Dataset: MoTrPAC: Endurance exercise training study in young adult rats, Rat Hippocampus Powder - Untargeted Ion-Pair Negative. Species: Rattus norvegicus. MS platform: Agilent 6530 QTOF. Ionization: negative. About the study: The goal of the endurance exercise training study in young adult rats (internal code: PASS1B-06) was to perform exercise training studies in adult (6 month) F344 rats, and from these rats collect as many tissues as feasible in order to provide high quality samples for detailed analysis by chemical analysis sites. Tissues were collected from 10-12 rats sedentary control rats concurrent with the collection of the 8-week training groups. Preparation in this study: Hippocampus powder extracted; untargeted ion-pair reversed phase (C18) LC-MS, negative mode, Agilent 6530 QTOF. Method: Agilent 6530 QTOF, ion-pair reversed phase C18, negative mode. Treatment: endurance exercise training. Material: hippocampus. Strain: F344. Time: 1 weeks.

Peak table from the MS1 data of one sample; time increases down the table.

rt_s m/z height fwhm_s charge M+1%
922 381.248 9.6e2 10 - -
923 973.624 3.4e3 6 1 49
923 648.248 3.1e3 7 - -
923 1058.604 2.4e3 6 1 55
923 974.626 1.7e3 12 1 47
923 528.475 1.6e3 26 - -
923 545.281 1.2e3 9 - -
923 1143.581 1.1e3 6 1 67
923 742.270 1.0e3 7 - -
923 390.001 9.8e2 12 - -
923 399.323 9.0e2 10 - -
923 1160.672 8.9e2 10 - -
924 999.641 2.4e3 5 1 44
924 560.295 2.4e3 7 - -
924 733.227 1.9e3 9 1 43
924 818.203 1.5e3 9 - -
924 988.159 1.2e3 9 1 52
924 472.003 1.1e3 11 - -
924 487.338 9.0e2 9 - -
925 1075.694 2.7e3 5 1 49
925 903.182 1.5e3 7 - -
925 506.323 1.5e3 7 - -
925 744.371 1.4e3 6 - -
925 613.285 1.4e3 16 - -
925 1101.708 1.3e3 5 1 86
925 751.316 1.2e3 7 - -
925 610.313 1.0e3 4 - -
925 390.311 1.0e3 29 - -
925 835.294 9.9e2 9 - -
925 846.528 9.1e2 5 - -
926 633.351 3.4e3 10 1 35
926 1189.660 3.1e3 7 1 47
926 747.340 1.7e3 8 1 40
926 566.350 1.4e3 11 - -
926 1084.619 1.3e3 8 1 55
926 729.386 1.3e3 9 1 60
926 395.249 1.2e3 6 - -
926 683.389 9.8e2 9 - -
927 1178.178 3.5e3 10 1 37
927 630.377 1.6e3 12 1 52
927 496.306 1.0e3 12 - -
927 1169.595 9.6e2 6 - -
928 822.566 3.9e3 5 1 54
928 494.213 3.0e3 5 - -
928 677.454 2.5e3 5 1 49
928 491.238 2.1e3 5 - -
928 821.432 1.9e3 7 1 50
928 750.316 1.8e3 9 - -
928 655.472 1.4e3 4 - -
928 678.397 1.1e3 15 1 60
928 509.146 1.0e3 4 - -
928 774.564 9.8e2 8 1 68
928 934.560 9.3e2 5 - -
928 930.586 8.6e2 6 - -
929 335.220 1.9e3 7 - -
929 984.148 1.3e3 6 - -
929 497.188 1.3e3 5 - -
929 602.339 1.0e3 6 - -
929 907.536 8.7e2 6 - -
930 253.217 3.9e3 5 - -
930 769.276 3.1e3 6 1 28
930 854.254 2.3e3 6 1 29
930 338.195 2.2e3 5 - -
930 681.322 1.8e3 6 - -
930 681.373 1.6e3 12 1 38
930 603.438 1.5e3 4 - -
930 725.327 1.4e3 6 - -
930 417.224 1.1e3 4 - -
930 748.550 9.2e2 9 - -
930 654.362 9.0e2 9 - -
931 939.231 1.9e3 5 - -
931 1024.208 1.4e3 6 - -
932 653.456 4.0e3 3 1 48
932 521.261 3.3e3 7 - -
932 606.238 2.5e3 8 - -
932 776.194 1.8e3 7 - -
932 579.440 1.7e3 6 - -
932 483.300 1.4e3 6 - -
932 608.320 1.3e3 9 - -
932 1109.184 9.7e2 8 - -
932 925.539 9.3e2 4 - -
933 691.217 3.3e3 5 1 31
933 549.243 3.0e3 9 1 41
933 883.541 2.0e3 6 1 45
933 909.557 1.7e3 7 1 65
933 861.172 1.7e3 6 - -
933 518.287 1.5e3 5 - -
933 762.503 1.4e3 6 - -
933 1116.103 1.2e3 5 - -
933 726.389 1.0e3 10 - -
933 880.565 8.9e2 7 - -
934 485.144 3.7e3 8 1 30
934 799.410 3.0e3 5 1 61
934 796.437 2.9e3 6 1 52
934 558.262 2.5e3 6 1 35
934 1040.653 2.3e3 4 1 83
934 558.167 2.2e3 8 1 36
934 640.169 2.0e3 5 - -
934 1037.680 1.9e3 4 - -
934 971.867 1.5e3 8 - -
934 1031.128 1.2e3 9 - -
934 884.389 1.1e3 5 - -
934 881.412 1.1e3 7 - -
934 782.566 1.1e3 9 1 64
934 813.190 9.4e2 6 - -
934 906.583 8.9e2 6 - -
934 983.141 8.5e2 9 - -
935 555.191 3.4e3 7 1 42
935 631.257 3.2e3 5 - -
935 716.236 2.4e3 6 - -
935 390.266 2.0e3 7 - -
935 793.461 1.6e3 6 - -
935 643.236 1.4e3 6 - -
935 471.260 1.4e3 16 - -
935 971.168 1.3e3 5 - -
935 801.223 1.2e3 9 - -
935 728.119 1.1e3 5 - -
935 1056.145 1.1e3 6 - -
935 339.204 1.1e3 5 - -
935 1141.127 8.6e2 5 - -
936 609.278 3.1e3 7 1 41
936 707.389 1.2e3 15 - -
936 1049.840 9.8e2 9 1 70
936 929.508 9.2e2 22 - -
937 511.304 2.3e3 8 - -
937 541.325 1.6e3 9 1 51
937 520.312 1.3e3 7 1 54
937 972.868 1.2e3 9 1 62
937 650.366 9.6e2 8 - -
937 743.445 8.5e2 11 - -
938 788.521 4.0e3 6 1 35
938 873.502 1.3e3 6 - -
938 609.347 1.1e3 7 - -
938 656.315 8.9e2 6 - -
939 629.281 2.3e3 8 1 52
939 601.418 2.2e3 7 - -
939 1032.564 2.0e3 4 - -
939 925.607 2.0e3 6 1 62
939 605.454 1.7e3 5 - -
939 1117.543 1.4e3 6 1 78
939 606.458 1.3e3 4 - -
939 714.258 1.2e3 10 - -
939 567.439 1.0e3 5 1 56
939 711.283 9.3e2 8 - -
940 389.304 3.5e3 9 - -
940 279.233 3.1e3 8 - -
940 571.337 2.8e3 8 - -
940 364.211 2.2e3 4 - -
940 947.581 1.6e3 7 - -
940 494.326 1.5e3 18 - -
940 626.308 1.4e3 11 - -
940 495.301 1.2e3 23 - -
940 241.218 1.2e3 7 - -
940 396.147 1.1e3 25 - -
940 361.235 1.1e3 9 - -
940 491.324 1.0e3 9 - -
941 568.354 2.2e3 11 - -
941 634.343 1.3e3 12 1 58
941 921.506 8.8e2 19 1 84
942 327.196 2.8e3 29 - -
942 564.367 1.5e3 8 - -
942 923.527 1.1e3 19 1 77
942 580.117 9.1e2 8 - -
943 567.342 2.7e3 9 - -
943 634.336 1.5e3 12 1 48
944 650.267 1.2e3 5 - -
944 739.417 9.2e2 7 - -
944 1083.723 8.8e2 32 - -
945 480.310 4.0e3 6 1 35
945 540.367 1.9e3 9 - -
945 565.288 1.5e3 6 - -
946 805.440 3.4e3 7 1 52
946 952.404 2.1e3 7 1 43
946 627.433 1.4e3 7 - -
946 919.022 8.5e2 11 - -
947 543.342 3.3e3 9 - -
947 1010.241 2.0e3 8 1 41
948 791.585 1.1e3 17 - -
948 841.287 9.6e2 8 - -
949 267.233 1.4e3 9 - -
949 415.308 1.3e3 7 - -
949 939.997 9.6e2 7 - -
949 905.512 9.0e2 36 - -
949 974.383 8.6e2 7 - -
951 329.249 1.9e3 8 - -
951 566.381 1.7e3 10 1 34
952 569.357 2.4e3 8 1 43
952 1038.020 1.7e3 26 1 38
952 953.041 1.6e3 13 - -
952 701.398 1.5e3 8 1 42
952 1054.348 9.8e2 8 1 61
952 608.393 9.5e2 5 - -
952 771.447 9.3e2 8 - -
952 1165.924 9.0e2 10 - -
952 414.225 8.7e2 6 - -
953 877.497 1.8e3 6 1 56
953 716.417 1.6e3 11 - -
953 1032.367 1.6e3 7 1 50
953 506.325 1.2e3 8 - -
953 898.503 1.2e3 12 - -
953 835.048 8.9e2 35 - -
953 1082.717 8.6e2 28 - -
953 800.392 8.5e2 9 - -
954 715.416 2.0e3 9 - -
954 596.356 1.3e3 12 - -
954 472.004 1.1e3 19 - -
954 112.986 9.2e2 31 - -
954 751.414 8.8e2 11 - -
955 305.249 1.4e3 6 - -
956 552.352 2.6e3 9 1 40
956 574.333 1.1e3 9 - -
956 908.529 1.1e3 17 1 49
956 744.286 8.8e2 6 - -
957 990.174 3.8e3 7 1 43
957 1160.127 3.1e3 5 1 35
957 1075.153 2.4e3 6 1 42
957 644.317 1.5e3 9 - -
957 961.623 1.3e3 5 - -
957 465.323 1.2e3 7 - -
957 402.296 1.1e3 14 - -
958 562.313 3.7e3 6 - -
958 562.357 2.7e3 7 1 27
958 558.327 1.2e3 10 - -
958 647.291 1.2e3 6 1 49
958 712.439 1.2e3 9 1 53
959 415.307 2.5e3 5 - -
959 1088.648 2.0e3 6 1 63
959 1173.627 1.4e3 6 - -
959 543.307 1.1e3 5 - -
959 568.358 1.0e3 20 - -
959 919.509 8.8e2 8 - -
960 1003.672 3.5e3 6 1 74
960 749.358 1.8e3 9 1 55
960 789.444 1.7e3 5 - -
960 508.340 1.5e3 9 - -
960 1105.742 1.1e3 8 1 77
961 1181.196 2.3e3 12 - -
961 283.263 1.3e3 16 - -
961 834.532 1.1e3 8 - -
962 752.331 2.5e3 8 1 30
962 863.574 2.3e3 6 1 81
962 507.192 2.2e3 7 - -
962 945.573 1.4e3 7 1 39
963 618.434 3.2e3 5 1 50
963 860.599 2.8e3 6 1 61
963 425.188 2.6e3 10 1 18
963 501.242 2.5e3 7 - -
963 437.144 1.8e3 6 - -
963 811.675 1.8e3 5 - -
963 837.311 1.7e3 8 1 63
963 948.551 1.4e3 6 - -
963 586.219 1.4e3 8 - -
963 746.385 1.2e3 12 - -
963 834.340 1.1e3 8 - -
963 583.242 9.8e2 10 - -
964 615.458 3.9e3 7 1 50
964 504.217 3.1e3 9 1 24
964 506.326 1.8e3 7 - -
964 700.436 1.5e3 6 - -
964 588.363 1.4e3 13 - -
964 923.865 1.3e3 9 1 63
964 697.461 1.2e3 5 - -
964 1182.199 1.1e3 13 - -
965 1096.220 2.7e3 14 - -
965 1051.518 1.3e3 12 1 60
965 592.169 1.1e3 6 - -
965 886.561 8.6e2 6 1 68
966 143.991 1.3e3 17 - -
966 496.308 8.9e2 30 - -
967 608.394 2.8e3 8 1 55
967 781.323 9.9e2 9 - -
968 696.349 8.8e2 10 - -
969 669.457 1.2e3 10 - -
969 641.473 1.1e3 6 - -
969 644.449 1.1e3 7 - -
970 537.489 3.4e3 7 1 44
970 804.615 3.4e3 7 1 67
970 635.502 2.7e3 6 1 44
970 416.242 2.2e3 6 - -
970 495.300 1.0e3 35 - -
970 854.623 9.0e2 5 - -
971 451.204 2.8e3 7 - -
971 401.899 2.5e3 51 - -
971 530.233 2.4e3 7 1 28
971 670.462 2.1e3 7 1 46
971 413.268 1.7e3 9 - -
971 611.544 1.5e3 9 - -
971 536.181 1.4e3 5 - -
971 609.261 1.3e3 5 - -
971 612.546 1.2e3 8 - -
971 463.160 1.1e3 8 - -
971 417.245 1.0e3 7 - -
972 445.254 3.8e3 8 1 25
972 667.489 2.4e3 7 1 47
972 533.208 1.7e3 6 - -
972 527.258 1.5e3 8 - -
972 732.453 1.2e3 11 1 46
972 949.879 1.2e3 13 - -
972 612.237 8.7e2 5 - -
972 906.012 8.5e2 9 - -
973 950.883 1.1e3 3 - -
973 912.757 9.0e2 8 - -
974 481.124 1.3e3 21 - -
974 910.995 9.1e2 24 - -
974 904.555 9.0e2 11 - -
976 634.270 3.5e3 6 1 26
976 974.180 2.5e3 6 - -
976 1144.136 1.8e3 8 - -
976 1059.159 1.7e3 8 1 44
976 269.249 1.2e3 12 - -
976 908.536 9.8e2 25 1 53
976 491.326 9.8e2 19 - -
976 418.300 9.6e2 7 - -
977 804.226 3.1e3 8 1 36
977 889.202 2.2e3 8 1 27
977 546.317 1.7e3 7 1 52
977 923.557 9.4e2 8 - -
978 665.094 9.8e2 20 - -
978 584.377 8.6e2 9 - -
979 933.539 1.0e3 52 - -
980 1038.019 1.8e3 55 1 33
980 396.146 9.5e2 14 - -
981 580.119 1.1e3 14 - -
981 870.563 9.1e2 31 - -
982 868.063 1.5e3 31 - -
982 444.318 1.1e3 7 - -
982 566.102 9.7e2 17 - -
982 827.783 9.6e2 15 - -
983 492.321 1.6e3 13 1 40
983 886.572 1.3e3 26 - -
983 781.080 9.7e2 46 - -
983 651.078 8.8e2 62 - -
983 490.332 8.8e2 8 - -
984 1124.208 1.2e3 33 - -
984 569.357 1.1e3 12 - -
984 506.245 9.1e2 14 - -
985 890.524 1.2e3 11 - -
985 391.292 1.1e3 5 - -
985 410.162 1.0e3 16 - -
985 467.288 1.0e3 8 - -
985 1165.927 9.3e2 20 - -
987 914.586 1.5e3 7 - -
987 443.247 1.1e3 9 - -
988 231.944 1.6e3 33 - -
988 889.523 1.4e3 12 - -
988 913.580 1.2e3 10 - -
989 580.340 1.1e3 5 - -
990 861.504 2.2e3 7 1 75
990 494.329 1.5e3 23 - -
990 307.264 1.4e3 9 - -
990 1158.491 1.4e3 10 - -
990 929.110 1.2e3 24 - -
990 402.298 1.1e3 8 - -
990 466.327 1.0e3 6 - -
990 477.953 9.8e2 34 - -
990 995.973 8.7e2 27 - -
991 1083.026 2.8e3 7 2 102
991 1115.502 2.1e3 11 2 91
991 869.569 1.1e3 20 - -
992 852.497 9.2e2 22 - -
992 561.359 9.1e2 21 - -
993 1073.009 3.4e3 9 2 121
993 1094.015 1.0e3 9 2 144
993 887.568 9.1e2 16 - -
994 982.020 1.6e3 40 - -
994 804.224 9.3e2 10 - -
994 965.502 8.6e2 9 - -
995 1157.988 1.7e3 10 1 40
995 1077.142 1.0e3 49 - -
996 748.484 1.4e3 10 - -
997 459.327 1.4e3 8 - -
997 878.560 1.1e3 13 - -
997 931.529 9.9e2 19 - -
997 1132.494 9.0e2 46 - -
997 572.313 8.7e2 18 - -
999 736.056 8.8e2 86 - -
1001 760.589 9.2e2 23 - -
1001 908.542 8.8e2 23 - -
1002 891.536 1.3e3 43 - -
1002 832.537 8.8e2 9 - -
1003 960.530 3.2e3 60 - -
1003 544.281 2.4e3 28 1 36
1003 1076.500 1.2e3 39 - -
1003 763.542 1.0e3 16 - -
1004 417.323 2.7e3 7 1 31
1004 904.559 1.0e3 29 - -
1004 415.327 9.1e2 12 - -
1005 906.545 2.2e3 28 - -
1005 209.949 2.0e3 39 - -
1005 884.611 1.5e3 11 - -
1005 991.522 1.3e3 34 1 54
1005 901.588 1.1e3 17 - -
1005 935.552 9.2e2 9 - -
1005 903.574 9.0e2 18 - -
1006 888.567 1.2e3 37 1 79
1006 1161.475 1.0e3 60 - -
1006 935.533 9.1e2 15 - -
1007 458.331 1.1e3 5 - -
1008 820.590 1.7e3 9 - -
1008 495.139 1.1e3 13 - -
